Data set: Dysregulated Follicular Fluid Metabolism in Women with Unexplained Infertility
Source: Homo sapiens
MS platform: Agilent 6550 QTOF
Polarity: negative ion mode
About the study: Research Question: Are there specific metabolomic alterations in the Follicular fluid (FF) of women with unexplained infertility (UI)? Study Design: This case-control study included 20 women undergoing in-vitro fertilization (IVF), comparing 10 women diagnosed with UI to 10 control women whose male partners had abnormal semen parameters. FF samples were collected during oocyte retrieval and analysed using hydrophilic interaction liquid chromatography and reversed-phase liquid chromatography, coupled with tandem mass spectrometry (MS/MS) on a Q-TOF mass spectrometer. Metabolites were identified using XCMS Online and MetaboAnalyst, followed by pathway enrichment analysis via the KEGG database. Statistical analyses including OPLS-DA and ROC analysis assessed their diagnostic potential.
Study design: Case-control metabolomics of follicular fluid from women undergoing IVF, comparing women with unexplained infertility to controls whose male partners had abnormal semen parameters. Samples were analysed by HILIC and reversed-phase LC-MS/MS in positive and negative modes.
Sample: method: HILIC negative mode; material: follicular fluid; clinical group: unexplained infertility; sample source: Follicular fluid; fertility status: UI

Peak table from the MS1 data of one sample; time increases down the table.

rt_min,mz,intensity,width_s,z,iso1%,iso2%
7.82,373.902,3.5e2,11,-,-,-
7.84,190.994,4.9e2,17,-,-,-
7.84,358.995,3.5e2,16,-,-,-
7.86,254.986,4.7e2,12,-,-,-
7.86,167.022,4.3e2,9,-,-,-
7.86,115.003,3.3e2,17,-,-,-
7.87,207.103,6.7e2,4,-,-,-
7.87,169.087,5.1e2,18,-,-,-
7.87,224.998,4.7e2,25,-,-,-
7.87,128.996,2.8e2,8,-,-,-
7.89,447.058,5.6e2,28,-,-,-
7.89,130.051,4.4e2,34,-,-,-
7.91,125.097,4.1e2,15,-,-,-
7.91,140.996,3.5e2,10,-,-,-
7.95,180.988,5.9e2,11,-,-,-
7.95,123.009,4.5e2,35,-,-,-
7.95,146.987,3.8e2,12,-,-,-
7.95,340.997,3.7e2,13,-,-,-
7.95,232.985,3.4e2,21,-,-,-
7.95,136.892,2.7e2,9,-,-,-
7.96,165.040,4.3e2,10,-,-,-
7.96,660.399,3.7e2,12,-,-,-
7.98,169.014,6.8e2,18,-,-,-
8.02,168.990,6.7e2,47,-,-,-
8.02,583.256,3.0e2,15,-,-,-
8.03,134.891,4.8e2,14,-,-,-
8.03,164.923,4.6e2,5,-,-,-
8.03,291.004,4.4e2,7,-,-,-
8.05,321.000,3.5e2,7,-,-,-
8.05,128.010,3.1e2,11,-,-,-
8.05,362.990,2.9e2,14,-,-,-
8.07,175.829,9.0e2,19,-,-,-
8.07,283.266,5.4e2,13,-,-,-
8.07,169.084,5.3e2,10,-,-,-
8.07,244.985,4.2e2,36,-,-,-
8.08,246.999,5.5e2,9,-,-,-
8.08,266.988,4.6e2,15,-,-,-
8.08,206.990,3.6e2,10,-,-,-
8.08,292.984,3.6e2,12,-,-,-
8.08,214.996,3.4e2,19,-,-,-
8.08,182.987,3.3e2,13,-,-,-
8.10,158.976,8.9e2,11,-,-,-
8.10,254.987,4.9e2,8,-,-,-
8.13,177.015,4.4e2,19,-,-,-
8.13,122.023,3.2e2,19,-,-,-
8.15,194.082,8.3e2,13,-,-,-
8.15,180.989,6.4e2,9,-,-,-
8.15,220.984,4.9e2,38,-,-,-
8.15,177.020,4.7e2,12,-,-,-
8.15,207.836,4.7e2,26,-,-,-
8.15,296.994,4.1e2,28,-,-,-
8.17,137.025,5.4e2,10,-,-,-
8.17,205.839,4.0e2,37,-,-,-
8.22,167.020,4.8e2,15,-,-,-
8.24,164.927,5.7e2,55,-,-,-
8.24,208.983,3.7e2,18,-,-,-
8.24,316.986,2.9e2,6,-,-,-
8.25,163.002,9.1e2,53,-,-,-
8.25,324.993,4.0e2,11,-,-,-
8.25,140.997,3.9e2,12,-,-,-
8.27,277.180,8.8e2,43,-,-,-
8.27,178.993,6.5e2,7,-,-,-
8.27,111.007,5.6e2,49,-,-,-
8.27,176.044,4.6e2,100,-,-,-
8.29,129.018,7.4e2,24,-,-,-
8.29,169.014,7.3e2,9,-,-,-
8.29,193.086,7.2e2,20,-,-,-
8.29,178.824,5.1e2,47,-,-,-
8.29,336.991,3.7e2,12,-,-,-
8.30,218.988,6.3e2,19,-,-,-
8.34,220.809,3.7e2,22,-,-,-
8.35,127.002,7.2e2,17,-,-,-
8.35,255.087,5.7e2,25,-,-,-
8.35,171.019,5.5e2,55,-,-,-
8.35,222.842,5.1e2,32,-,-,-
8.35,276.992,3.8e2,23,-,-,-
8.35,207.101,3.7e2,30,-,-,-
8.37,283.263,6.1e2,47,-,-,-
8.37,258.920,3.9e2,13,-,-,-
8.41,194.082,7.4e2,53,-,-,-
8.41,154.993,4.6e2,32,-,-,-
8.41,611.145,4.2e2,30,-,-,-
8.42,217.851,6.0e2,14,-,-,-
8.42,111.006,5.5e2,9,-,-,-
8.42,370.994,5.3e2,11,-,-,-
8.44,169.010,6.5e2,26,-,-,-
8.44,176.998,5.8e2,27,-,-,-
8.44,254.985,5.6e2,10,-,-,-
8.46,258.819,6.7e2,59,-,-,-
8.46,166.996,5.3e2,20,-,-,-
8.46,186.873,5.3e2,11,-,-,-
8.46,220.985,4.7e2,8,-,-,-
8.46,236.996,4.5e2,24,-,-,-
8.46,298.980,3.2e2,7,-,-,-
8.46,314.988,2.7e2,13,-,-,-
8.47,214.997,5.1e2,6,-,-,-
8.47,123.009,5.1e2,52,-,-,-
8.47,172.034,4.7e2,8,-,-,-
8.47,317.097,3.6e2,5,-,-,-
8.47,115.003,3.6e2,13,-,-,-
8.47,379.000,2.9e2,8,-,-,-
8.49,230.988,6.8e2,32,-,-,-
8.49,291.008,6.2e2,13,-,-,-
8.49,190.996,5.7e2,31,-,-,-
8.49,296.999,4.3e2,9,-,-,-
8.51,146.987,5.8e2,44,-,-,-
8.51,121.029,5.6e2,44,-,-,-
8.51,255.235,5.1e2,13,-,-,-
8.51,146.025,4.3e2,30,-,-,-
8.51,130.050,4.3e2,19,-,-,-
8.51,338.991,3.7e2,8,-,-,-
8.55,133.014,9.8e2,111,-,-,-
8.55,266.989,5.8e2,20,-,-,-
8.55,165.836,5.0e2,34,-,-,-
8.55,326.987,3.9e2,12,-,-,-
8.56,243.134,6.5e2,23,-,-,-
8.56,167.022,6.0e2,12,-,-,-
8.56,317.100,5.6e2,21,-,-,-
8.56,137.024,5.2e2,10,-,-,-
8.56,300.990,4.1e2,16,-,-,-
8.56,356.991,3.8e2,16,-,-,-
8.56,202.994,3.4e2,16,-,-,-
8.60,256.822,6.9e2,57,-,-,-
8.60,178.995,4.4e2,10,-,-,-
8.60,211.000,4.1e2,13,-,-,-
8.60,390.995,3.8e2,11,-,-,-
8.60,172.036,3.5e2,10,-,-,-
8.60,309.170,3.2e2,21,-,-,-
8.62,218.986,5.7e2,18,-,-,-
8.62,261.813,4.5e2,62,-,-,-
8.62,268.994,4.0e2,7,-,-,-
8.63,177.019,6.3e2,23,-,-,-
8.63,228.990,5.9e2,40,-,-,-
8.63,212.995,3.5e2,8,-,-,-
8.65,264.989,6.1e2,49,-,-,-
8.65,178.823,5.3e2,89,-,-,-
8.65,127.004,4.2e2,37,-,-,-
8.65,221.153,3.9e2,7,-,-,-
8.67,190.053,4.5e2,17,-,-,-
8.67,343.995,4.3e2,32,-,-,-
8.68,248.973,9.3e2,50,-,-,-
8.68,336.991,3.9e2,16,-,-,-
8.70,190.993,4.2e2,12,-,-,-
8.70,178.990,3.7e2,5,-,-,-
8.70,263.012,3.5e2,7,-,-,-
8.70,220.806,3.4e2,12,-,-,-
8.74,255.232,7.2e2,70,-,-,-
8.74,236.993,5.2e2,13,-,-,-
8.74,223.000,5.2e2,5,-,-,-
8.74,196.990,3.9e2,10,-,-,-
8.74,341.001,3.9e2,10,-,-,-
8.74,153.018,3.6e2,13,-,-,-
8.74,194.988,3.4e2,18,-,-,-
8.74,259.000,2.8e2,9,-,-,-
8.76,170.988,8.1e2,17,-,-,-
8.76,157.862,6.3e2,17,-,-,-
8.76,272.998,3.8e2,14,-,-,-
8.79,186.999,4.2e2,19,-,-,-
8.81,277.181,1.0e3,41,-,-,-
8.81,158.979,9.1e2,93,-,-,-
8.81,318.984,4.5e2,20,-,-,-
8.81,221.155,4.1e2,5,-,-,-
8.83,247.034,6.5e2,8,-,-,-
8.83,258.922,6.3e2,25,-,-,-
8.83,266.986,5.5e2,16,-,-,-
8.83,373.902,3.7e2,11,-,-,-
8.83,115.003,3.4e2,19,-,-,-
8.83,288.987,3.3e2,10,-,-,-
8.86,246.999,5.8e2,12,-,-,-
8.86,373.007,4.8e2,23,-,-,-
8.86,274.989,3.1e2,5,-,-,-
8.88,232.984,4.4e2,23,-,-,-
8.89,130.967,6.9e2,33,-,-,-
8.89,286.991,3.5e2,10,-,-,-
8.89,140.994,3.4e2,16,-,-,-
8.93,167.833,4.0e2,15,-,-,-
8.93,130.050,3.6e2,21,-,-,-
8.94,218.990,7.6e2,27,-,-,-
8.94,168.990,7.1e2,13,-,-,-
8.94,228.992,6.4e2,16,-,-,-
8.94,258.982,5.0e2,10,-,-,-
8.94,268.985,4.2e2,9,-,-,-
8.99,169.833,6.2e2,35,-,-,-
9.01,278.985,3.6e2,16,-,-,-
9.01,177.842,3.0e2,9,-,-,-
9.02,286.119,9.9e2,19,-,-,-
9.02,249.034,4.7e2,26,-,-,-
9.04,221.154,3.4e2,20,-,-,-
9.06,118.992,3.6e2,25,-,-,-
9.06,218.808,3.4e2,13,-,-,-
9.06,207.102,3.3e2,9,-,-,-
9.06,343.993,3.2e2,6,-,-,-
9.07,290.874,8.5e2,22,-,-,-
9.07,181.838,5.1e2,53,-,-,-
9.07,194.989,3.7e2,9,-,-,-
9.07,263.848,3.0e2,10,-,-,-
9.09,288.877,9.0e2,24,-,-,-
9.09,175.827,7.2e2,56,-,-,-
9.09,178.992,5.2e2,14,-,-,-
9.09,126.903,3.5e2,15,-,-,-
